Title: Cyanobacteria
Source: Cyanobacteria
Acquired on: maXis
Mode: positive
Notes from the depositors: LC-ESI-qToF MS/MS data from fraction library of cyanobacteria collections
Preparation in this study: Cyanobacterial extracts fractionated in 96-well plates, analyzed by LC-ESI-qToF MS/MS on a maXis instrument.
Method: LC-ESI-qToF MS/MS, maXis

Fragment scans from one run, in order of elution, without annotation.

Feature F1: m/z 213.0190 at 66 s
| Mass | INTENSITY |
| --- | --- |
| 97.995 | 31 |
| 98.995 | 8 |
| 102.003 | 6 |
| 106.999 | 20 |
| 107.992 | 8 |
| 116.006 | 27 |
| 116.994 | 10 |
| 125.985 | 9 |
| 137.000 | 83 |
| 142.056 | 6 |
| 146.007 | 100 |
| 147.003 | 13 |
| 165.102 | 7 |
| 176.010 | 16 |

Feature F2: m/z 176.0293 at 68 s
| Mass | INTENSITY |
| --- | --- |
| 97.993 | 51 |
| 101.003 | 30 |
| 106.999 | 92 |
| 107.997 | 15 |
| 116.005 | 98 |
| 117.002 | 14 |
| 118.950 | 8 |
| 125.012 | 28 |
| 137.001 | 100 |
| 137.999 | 17 |
| 138.998 | 8 |
| 140.013 | 11 |
| 146.006 | 72 |
| 147.003 | 20 |

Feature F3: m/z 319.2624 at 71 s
| Mass | INTENSITY |
| --- | --- |
| 63.941 | 7 |
| 112.921 | 6 |
| 131.998 | 6 |
| 162.974 | 100 |
| 163.974 | 8 |
| 164.966 | 10 |
| 180.985 | 17 |
| 198.993 | 6 |
| 240.989 | 60 |
| 241.994 | 7 |
| 242.981 | 8 |
| 243.993 | 6 |
| 293.115 | 6 |
| 302.143 | 6 |

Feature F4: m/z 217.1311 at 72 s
| Mass | INTENSITY |
| --- | --- |
| 66.062 | 15 |
| 97.995 | 17 |
| 107.000 | 56 |
| 116.005 | 35 |
| 134.953 | 13 |
| 136.828 | 10 |
| 136.975 | 10 |
| 137.001 | 100 |
| 138.000 | 17 |
| 145.972 | 11 |
| 146.007 | 76 |
| 147.005 | 49 |
| 159.008 | 10 |
| 176.007 | 26 |

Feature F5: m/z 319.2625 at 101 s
| Mass | INTENSITY |
| --- | --- |
| 139.101 | 8 |
| 162.973 | 100 |
| 163.976 | 7 |
| 164.970 | 10 |
| 180.984 | 21 |
| 182.978 | 10 |
| 198.992 | 10 |
| 218.902 | 8 |
| 240.986 | 61 |
| 242.981 | 18 |
| 248.964 | 10 |
| 258.993 | 7 |
| 317.168 | 8 |
| 317.214 | 7 |

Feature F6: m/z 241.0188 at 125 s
| Mass | INTENSITY |
| --- | --- |
| 48.926 | 10 |
| 111.087 | 9 |
| 133.922 | 10 |
| 136.953 | 7 |
| 140.915 | 9 |
| 147.949 | 8 |
| 162.973 | 100 |
| 163.980 | 8 |
| 170.017 | 7 |
| 180.984 | 23 |
| 194.944 | 7 |
| 195.876 | 8 |
| 198.999 | 9 |
| 200.008 | 9 |

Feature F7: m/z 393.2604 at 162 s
| Mass | INTENSITY |
| --- | --- |
| 106.067 | 83 |
| 112.087 | 65 |
| 134.108 | 88 |
| 149.022 | 94 |
| 151.068 | 64 |
| 240.933 | 64 |
| 265.146 | 71 |
| 302.701 | 67 |
| 314.947 | 100 |
| 331.181 | 65 |
| 334.674 | 89 |
| 351.699 | 62 |
| 373.003 | 71 |
| 378.116 | 67 |

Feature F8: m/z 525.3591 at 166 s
| Mass | INTENSITY |
| --- | --- |
| 135.048 | 65 |
| 137.100 | 70 |
| 243.109 | 74 |
| 311.021 | 70 |
| 366.079 | 70 |
| 371.199 | 66 |
| 382.065 | 74 |
| 390.996 | 72 |
| 398.845 | 70 |
| 406.226 | 84 |
| 469.657 | 74 |
| 486.178 | 68 |
| 496.587 | 99 |
| 522.764 | 100 |

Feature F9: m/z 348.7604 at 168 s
| Mass | INTENSITY |
| --- | --- |
| 102.963 | 6 |
| 134.113 | 8 |
| 167.914 | 7 |
| 177.121 | 8 |
| 181.088 | 6 |
| 185.114 | 100 |
| 186.118 | 17 |
| 195.029 | 6 |
| 207.147 | 7 |
| 218.184 | 7 |
| 226.162 | 6 |
| 227.135 | 9 |
| 264.968 | 6 |
| 292.802 | 8 |

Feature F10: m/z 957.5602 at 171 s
| Mass | INTENSITY |
| --- | --- |
| 185.121 | 47 |
| 244.115 | 52 |
| 267.116 | 47 |
| 387.247 | 47 |
| 467.202 | 57 |
| 501.204 | 53 |
| 558.232 | 47 |
| 679.376 | 53 |
| 731.271 | 51 |
| 870.367 | 79 |
| 913.411 | 100 |
| 914.405 | 66 |
| 915.416 | 47 |
| 954.370 | 54 |

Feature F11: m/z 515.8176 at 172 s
| Mass | INTENSITY |
| --- | --- |
| 150.092 | 67 |
| 170.096 | 28 |
| 187.110 | 20 |
| 298.153 | 27 |
| 328.152 | 23 |
| 347.683 | 23 |
| 413.211 | 100 |
| 413.713 | 42 |
| 427.208 | 51 |
| 427.712 | 33 |
| 428.212 | 25 |
| 501.753 | 25 |
| 504.211 | 29 |
| 510.719 | 20 |

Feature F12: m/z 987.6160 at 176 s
| Mass | INTENSITY |
| --- | --- |
| 150.090 | 23 |
| 308.242 | 20 |
| 325.224 | 25 |
| 465.798 | 22 |
| 480.147 | 22 |
| 518.734 | 21 |
| 549.309 | 24 |
| 764.491 | 21 |
| 791.782 | 21 |
| 798.757 | 22 |
| 932.418 | 25 |
| 943.441 | 35 |
| 967.453 | 26 |
| 985.461 | 100 |

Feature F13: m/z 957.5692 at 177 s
| Mass | INTENSITY |
| --- | --- |
| 94.100 | 58 |
| 487.205 | 81 |
| 488.198 | 73 |
| 495.200 | 58 |
| 501.209 | 58 |
| 502.702 | 57 |
| 681.298 | 69 |
| 814.337 | 100 |
| 904.460 | 62 |
| 913.404 | 69 |
| 921.390 | 81 |
| 939.429 | 71 |
| 945.473 | 75 |
| 954.955 | 65 |

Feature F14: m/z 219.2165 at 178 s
| Mass | INTENSITY |
| --- | --- |
| 101.957 | 35 |
| 103.052 | 37 |
| 105.071 | 100 |
| 120.926 | 35 |
| 132.080 | 34 |
| 149.107 | 35 |
| 153.012 | 36 |
| 170.064 | 34 |
| 172.037 | 39 |
| 175.106 | 40 |
| 178.942 | 37 |
| 212.216 | 37 |
| 216.106 | 34 |
| 217.104 | 36 |

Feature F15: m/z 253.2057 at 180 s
| Mass | INTENSITY |
| --- | --- |
| 105.070 | 100 |
| 119.087 | 33 |
| 133.821 | 33 |
| 148.893 | 38 |
| 167.134 | 37 |
| 169.015 | 43 |
| 172.978 | 32 |
| 181.068 | 35 |
| 189.124 | 34 |
| 196.088 | 33 |
| 208.094 | 42 |
| 209.129 | 37 |
| 222.038 | 34 |
| 245.046 | 35 |

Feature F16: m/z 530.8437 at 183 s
| Mass | INTENSITY |
| --- | --- |
| 114.054 | 22 |
| 150.092 | 100 |
| 170.098 | 31 |
| 215.115 | 38 |
| 280.127 | 40 |
| 298.140 | 20 |
| 308.131 | 20 |
| 321.159 | 20 |
| 363.164 | 22 |
| 427.227 | 34 |
| 427.728 | 20 |
| 428.232 | 29 |
| 441.237 | 21 |
| 442.729 | 23 |

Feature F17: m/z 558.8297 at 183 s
| Mass | INTENSITY |
| --- | --- |
| 150.093 | 53 |
| 242.016 | 43 |
| 308.126 | 50 |
| 323.137 | 31 |
| 332.146 | 63 |
| 475.220 | 28 |
| 478.123 | 28 |
| 493.219 | 40 |
| 548.756 | 55 |
| 549.253 | 58 |
| 549.751 | 100 |
| 550.258 | 48 |
| 550.752 | 30 |
| 553.269 | 37 |

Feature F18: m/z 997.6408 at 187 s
| Mass | INTENSITY |
| --- | --- |
| 178.084 | 75 |
| 182.140 | 83 |
| 193.804 | 82 |
| 268.139 | 88 |
| 381.172 | 100 |
| 420.190 | 88 |
| 435.265 | 88 |
| 446.256 | 91 |
| 448.718 | 78 |
| 491.236 | 75 |
| 565.300 | 89 |
| 677.115 | 78 |
| 927.397 | 77 |
| 982.456 | 85 |

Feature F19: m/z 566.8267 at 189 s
| Mass | INTENSITY |
| --- | --- |
| 242.017 | 59 |
| 244.016 | 100 |
| 269.144 | 46 |
| 315.670 | 76 |
| 324.667 | 45 |
| 349.699 | 42 |
| 358.706 | 69 |
| 366.066 | 62 |
| 368.073 | 59 |
| 507.208 | 44 |
| 518.258 | 59 |
| 557.764 | 90 |
| 558.264 | 80 |
| 558.764 | 67 |

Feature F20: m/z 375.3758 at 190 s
| Mass | INTENSITY |
| --- | --- |
| 123.902 | 4 |
| 128.107 | 6 |
| 226.221 | 3 |
| 270.242 | 100 |
| 271.244 | 16 |
| 327.166 | 5 |
| 373.192 | 4 |
| 373.249 | 3 |

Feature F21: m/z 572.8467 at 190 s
| Mass | INTENSITY |
| --- | --- |
| 112.092 | 59 |
| 187.106 | 54 |
| 198.134 | 69 |
| 209.128 | 52 |
| 242.017 | 68 |
| 244.016 | 67 |
| 378.721 | 64 |
| 508.326 | 100 |
| 537.284 | 68 |
| 539.251 | 53 |
| 553.279 | 55 |
| 564.766 | 49 |
| 568.261 | 68 |
| 570.258 | 58 |

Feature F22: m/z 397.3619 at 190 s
| Mass | INTENSITY |
| --- | --- |
| 114.909 | 100 |
| 128.110 | 77 |
| 167.090 | 70 |
| 193.158 | 76 |
| 219.029 | 68 |
| 239.000 | 69 |
| 259.155 | 86 |
| 299.110 | 69 |
| 301.075 | 70 |
| 305.166 | 74 |
| 316.688 | 72 |
| 366.196 | 92 |
| 394.781 | 76 |
| 395.237 | 70 |

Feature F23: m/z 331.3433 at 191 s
| Mass | INTENSITY |
| --- | --- |
| 105.045 | 4 |
| 105.069 | 4 |
| 142.093 | 4 |
| 198.135 | 4 |
| 226.212 | 6 |
| 253.097 | 5 |
| 253.155 | 5 |
| 270.243 | 100 |
| 271.245 | 24 |
| 297.193 | 4 |
| 311.173 | 6 |
| 320.100 | 4 |
| 320.178 | 4 |
| 327.688 | 5 |

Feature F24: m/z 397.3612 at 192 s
| Mass | INTENSITY |
| --- | --- |
| 151.086 | 53 |
| 154.159 | 72 |
| 160.087 | 54 |
| 195.157 | 50 |
| 196.178 | 56 |
| 225.092 | 54 |
| 255.184 | 53 |
| 259.176 | 54 |
| 312.249 | 100 |
| 362.270 | 57 |
| 377.221 | 55 |
| 381.278 | 53 |
| 394.781 | 58 |
| 395.154 | 53 |

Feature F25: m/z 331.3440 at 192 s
| Mass | INTENSITY |
| --- | --- |
| 147.082 | 6 |
| 226.218 | 5 |
| 254.717 | 3 |
| 270.242 | 100 |
| 271.247 | 14 |
| 290.196 | 3 |
| 329.171 | 4 |
| 329.219 | 4 |
| 329.266 | 7 |

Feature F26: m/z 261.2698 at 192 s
| Mass | INTENSITY |
| --- | --- |
| 105.070 | 55 |
| 128.115 | 59 |
| 129.072 | 64 |
| 148.114 | 61 |
| 151.108 | 54 |
| 163.076 | 95 |
| 171.051 | 54 |
| 181.117 | 100 |
| 189.136 | 55 |
| 196.154 | 55 |
| 210.107 | 57 |
| 259.054 | 54 |
| 259.177 | 66 |
| 259.215 | 57 |

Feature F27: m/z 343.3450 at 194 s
| Mass | INTENSITY |
| --- | --- |
| 240.232 | 100 |
| 241.236 | 28 |

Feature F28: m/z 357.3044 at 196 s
| Mass | INTENSITY |
| --- | --- |
| 103.056 | 32 |
| 105.070 | 77 |
| 130.049 | 42 |
| 166.076 | 32 |
| 204.119 | 34 |
| 217.084 | 33 |
| 240.119 | 32 |
| 277.947 | 37 |
| 287.170 | 43 |
| 315.681 | 34 |
| 329.222 | 78 |
| 347.784 | 35 |
| 355.032 | 34 |
| 357.309 | 100 |

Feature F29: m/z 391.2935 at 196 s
| Mass | INTENSITY |
| --- | --- |
| 137.105 | 72 |
| 183.121 | 64 |
| 185.078 | 58 |
| 214.101 | 76 |
| 214.142 | 57 |
| 231.154 | 62 |
| 241.075 | 60 |
| 247.103 | 73 |
| 255.900 | 62 |
| 259.145 | 57 |
| 363.203 | 63 |
| 364.202 | 100 |
| 377.837 | 63 |
| 389.244 | 59 |

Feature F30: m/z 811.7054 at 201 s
| Mass | INTENSITY |
| --- | --- |
| 154.082 | 86 |
| 201.127 | 76 |
| 251.202 | 87 |
| 317.696 | 78 |
| 318.210 | 83 |
| 336.081 | 89 |
| 392.244 | 79 |
| 457.712 | 100 |
| 468.055 | 86 |
| 468.304 | 78 |
| 475.992 | 100 |
| 619.278 | 92 |
| 676.863 | 79 |
| 767.138 | 83 |
